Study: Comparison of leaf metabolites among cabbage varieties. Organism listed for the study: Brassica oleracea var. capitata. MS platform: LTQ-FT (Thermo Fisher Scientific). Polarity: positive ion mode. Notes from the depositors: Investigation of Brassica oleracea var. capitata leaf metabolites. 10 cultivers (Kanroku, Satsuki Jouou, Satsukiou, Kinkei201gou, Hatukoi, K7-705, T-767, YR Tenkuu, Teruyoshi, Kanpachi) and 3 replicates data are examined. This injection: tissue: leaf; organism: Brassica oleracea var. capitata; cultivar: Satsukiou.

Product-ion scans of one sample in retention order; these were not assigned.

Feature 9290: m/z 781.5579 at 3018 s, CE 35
strong (>30%): 500.3795 501.5630 502.4286 518.2354 520.3806 582.2067 669.5770 762.6224
medium (5-30%): 571.9621 597.1841

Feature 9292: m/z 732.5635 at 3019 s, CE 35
strong (>30%): 570.4186
medium (5-30%): 552.4524 714.5328
weak (<5%): 620.4290

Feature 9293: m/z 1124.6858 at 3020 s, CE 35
strong (>30%): 1065.7136 1066.6501
medium (5-30%): 994.6008 995.7231 1105.6840 1106.7539
weak (<5%): 1037.6807 1038.6726 1096.6927

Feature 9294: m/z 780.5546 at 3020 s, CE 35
strong (>30%): 500.3148 502.4636 518.6841 520.3361 668.6721 721.8163 763.5931
medium (5-30%): 518.0039 665.5527 695.1633

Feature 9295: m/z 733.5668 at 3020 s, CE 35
strong (>30%): 571.4122 621.5519
medium (5-30%): 553.7953 570.3274 599.2996 715.5946
weak (<5%): 455.1796 611.8139 617.3613 620.8231

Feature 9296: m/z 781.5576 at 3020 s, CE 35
strong (>30%): 375.2747 500.3105 501.2919 502.4087 503.3531 518.2813 520.2867 540.4330 668.5903 763.3160

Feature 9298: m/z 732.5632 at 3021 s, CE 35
strong (>30%): 570.3745
medium (5-30%): 552.5408 619.4127
weak (<5%): 534.3746 620.4977

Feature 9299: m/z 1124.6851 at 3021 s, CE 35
strong (>30%): 1065.6755 1066.6472
medium (5-30%): 994.6055 995.6453 1105.6742 1106.6888
weak (<5%): 1038.6792 1095.6714

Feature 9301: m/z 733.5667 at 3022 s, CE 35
strong (>30%): 571.3564 621.4882
medium (5-30%): 536.1238 553.3746 570.3920 599.5122
weak (<5%): 425.3238 635.0775 714.6156 715.2667

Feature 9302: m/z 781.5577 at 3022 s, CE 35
strong (>30%): 500.0170 502.3422 519.4457 520.3167 521.6276 582.6295 669.7561 722.4666 763.0460 764.1321

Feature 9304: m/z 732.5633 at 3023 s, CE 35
strong (>30%): 570.3491
medium (5-30%): 552.5218
weak (<5%): 620.4656

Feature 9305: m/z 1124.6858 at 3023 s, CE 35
strong (>30%): 1065.6451 1066.6179
medium (5-30%): 994.6160 995.7065 1105.7064 1106.6262
weak (<5%): 1038.7032 1096.6128

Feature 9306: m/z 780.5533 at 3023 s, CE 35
strong (>30%): 244.2914 500.2557 502.2880 506.7341 592.5443 601.5233 762.6280
medium (5-30%): 484.2766 518.2740 520.5128

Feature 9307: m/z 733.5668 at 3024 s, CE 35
strong (>30%): 571.3784 621.4013
medium (5-30%): 480.2590 492.4035 521.4482 552.3156 553.5786 570.4720 583.5775 620.7621

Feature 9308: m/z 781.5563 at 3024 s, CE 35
strong (>30%): 500.2941 501.4345 502.4327 519.4620 553.4108 668.9888 669.6635
medium (5-30%): 552.6017 681.5188 721.9045

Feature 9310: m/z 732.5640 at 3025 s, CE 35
strong (>30%): 570.3643
medium (5-30%): 552.6271
weak (<5%): 619.4017 620.4141

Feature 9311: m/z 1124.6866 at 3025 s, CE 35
strong (>30%): 1065.6740 1066.6483
medium (5-30%): 995.6462 1105.7133 1106.7427
weak (<5%): 994.5732 1038.6433 1096.7816

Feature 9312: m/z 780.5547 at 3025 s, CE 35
strong (>30%): 334.2957 500.4455 502.3469 518.2832 520.4028 698.5908 703.8524
medium (5-30%): 425.1494 447.1866 668.3533

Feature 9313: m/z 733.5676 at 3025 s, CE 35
strong (>30%): 570.8212 571.4672 621.4772
medium (5-30%): 553.4808 599.5411
weak (<5%): 552.5718 611.6565 697.7007 715.4396 716.3993

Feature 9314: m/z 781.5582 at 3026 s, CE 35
strong (>30%): 416.8520 500.5442 502.4346 503.3917 520.8182 521.5057 665.6487 669.4116 763.2657
medium (5-30%): 333.2686

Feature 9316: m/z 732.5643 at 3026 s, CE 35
strong (>30%): 570.3592
medium (5-30%): 552.5176
weak (<5%): 620.3604

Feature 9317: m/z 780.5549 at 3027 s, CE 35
strong (>30%): 518.2802 520.4020 597.7984
medium (5-30%): 455.4130 500.3099 590.6894 652.2543 668.4128 716.2624 761.7916

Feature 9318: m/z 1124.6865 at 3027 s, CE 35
strong (>30%): 1065.7119 1066.6667
medium (5-30%): 994.5774 995.6151 1105.7140 1106.6648
weak (<5%): 1037.6985 1038.7085 1095.6481

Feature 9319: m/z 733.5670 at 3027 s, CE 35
strong (>30%): 570.5142 571.4468 621.3556
medium (5-30%): 553.6484 715.4124
weak (<5%): 453.1493 460.4686 599.4700 613.1813

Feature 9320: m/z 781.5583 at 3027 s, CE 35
strong (>30%): 500.4144 502.4592 503.4144 519.8434 520.4513 553.2026 583.3901 669.6000 744.3297
medium (5-30%): 499.2972

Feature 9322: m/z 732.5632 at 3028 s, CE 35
strong (>30%): 570.3759
medium (5-30%): 552.4794
weak (<5%): 620.4827

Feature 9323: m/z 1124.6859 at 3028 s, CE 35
strong (>30%): 1065.6425 1066.6517
medium (5-30%): 994.6025 995.6770 1105.6757 1106.6608
weak (<5%): 1037.6400 1038.7024 1095.6664 1096.7014

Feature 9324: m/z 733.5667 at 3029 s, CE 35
strong (>30%): 570.4340 571.4148 621.5047
medium (5-30%): 454.4223 553.7625 576.4473 592.0729 619.4296 645.7982 715.6235

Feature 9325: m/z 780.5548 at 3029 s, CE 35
strong (>30%): 500.5038 502.5443 518.4467 520.4796 586.4154 590.3168 664.1259 667.3037 722.3032 762.3962

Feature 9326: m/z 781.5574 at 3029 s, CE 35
strong (>30%): 239.1883 500.2637 502.3507 520.4134
medium (5-30%): 423.5200 501.4361 503.5253 518.3661 521.5084 597.2001
